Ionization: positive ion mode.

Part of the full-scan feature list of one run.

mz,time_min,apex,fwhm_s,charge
669.417,6.30,4.6e4,3,1
259.661,6.30,3.7e4,5,-
521.640,6.30,1.5e4,4,3
730.401,6.30,1.0e4,4,-
291.622,6.30,8.0e3,4,-
524.803,6.31,2.7e4,4,1
522.798,6.31,1.9e4,4,2
685.392,6.31,8.5e3,3,1
518.555,6.31,1.2e5,5,-
184.077,6.31,8.7e4,4,1
499.586,6.31,4.6e4,3,-
499.476,6.31,4.6e4,3,-
517.315,6.31,3.3e4,4,-
770.961,6.31,9.6e3,2,2
517.816,6.31,9.3e3,4,-
992.238,6.32,1.2e5,2,1
515.545,6.32,1.0e5,4,-
992.395,6.32,9.6e4,2,1
599.690,6.32,8.2e4,3,1
500.679,6.32,7.6e4,3,-
763.258,6.32,7.0e4,3,2
502.107,6.32,5.4e4,3,-
771.964,6.32,4.4e4,3,2
478.554,6.32,3.6e4,2,-
507.557,6.32,2.9e4,3,-
502.214,6.32,2.9e4,2,-
258.643,6.32,2.7e4,3,-
503.348,6.32,2.4e4,2,-
763.616,6.32,2.1e4,2,-
581.427,6.32,1.7e4,2,-
485.778,6.32,1.4e4,4,-
993.814,6.32,1.3e4,2,-
599.880,6.32,1.2e4,2,-
926.513,6.32,1.1e4,4,1
502.344,6.32,1.0e4,7,-
796.970,6.32,9.5e3,4,-
997.673,6.32,9.2e3,4,-
524.302,6.32,7.6e4,4,1
500.852,6.32,5.2e4,3,-
625.394,6.32,4.9e4,4,1
516.047,6.32,2.6e4,3,-
518.732,6.32,2.6e4,5,-
159.949,6.32,9.1e3,4,-
641.366,6.32,8.9e3,3,1
260.162,6.33,1.5e4,5,-
681.421,6.33,8.2e3,3,3
291.618,6.33,7.7e3,5,-
280.174,6.33,5.4e4,5,-
267.946,6.33,4.0e4,4,-
297.149,6.33,1.2e4,6,2
260.661,6.33,8.4e3,5,-
776.982,6.33,8.1e3,3,-
336.224,6.33,7.6e3,4,-
620.436,6.34,1.2e5,6,1
775.984,6.34,3.1e4,2,2
356.865,6.34,3.0e4,5,-
277.158,6.34,1.9e4,3,-
289.177,6.34,1.8e4,4,2
351.202,6.34,1.5e4,5,1
275.637,6.34,7.7e3,5,-
581.367,6.34,5.4e4,3,1
535.297,6.34,2.8e4,6,-
564.315,6.34,2.3e4,6,-
557.798,6.34,1.4e4,3,2
240.102,6.34,9.8e3,4,-
805.965,6.34,9.4e3,5,-
557.290,6.34,7.5e3,5,-
528.322,6.35,5.0e4,2,2
597.283,6.35,3.4e4,3,-
765.977,6.35,3.0e4,3,2
416.772,6.35,1.9e4,3,-
553.796,6.35,1.8e4,3,2
301.638,6.35,1.5e4,4,2
797.474,6.35,1.3e4,5,1
598.276,6.35,1.0e4,5,-
277.669,6.35,9.3e3,3,2
559.382,6.35,8.7e3,4,-
788.982,6.35,7.4e3,2,2
280.660,6.35,5.8e4,2,-
309.626,6.35,4.2e4,4,2
522.589,6.35,1.8e4,2,-
318.120,6.35,8.2e3,3,-
544.338,6.36,8.0e4,2,1
537.341,6.36,7.3e4,3,1
595.280,6.36,1.7e4,4,1
400.345,6.36,9.5e4,3,1
332.333,6.36,2.4e4,3,1
603.297,6.36,1.6e4,3,1
299.169,6.36,8.6e3,3,-
606.308,6.36,7.7e3,3,-
555.293,6.37,2.6e4,5,1
471.333,6.37,2.5e4,2,-
521.787,6.37,1.6e4,3,-
306.132,6.37,1.5e4,5,2
263.237,6.37,8.9e3,5,-
421.237,6.37,1.2e5,3,1
611.249,6.37,1.6e4,5,1
299.163,6.37,9.1e3,3,-
437.204,6.37,7.4e3,4,-
421.233,6.38,1.2e5,3,1
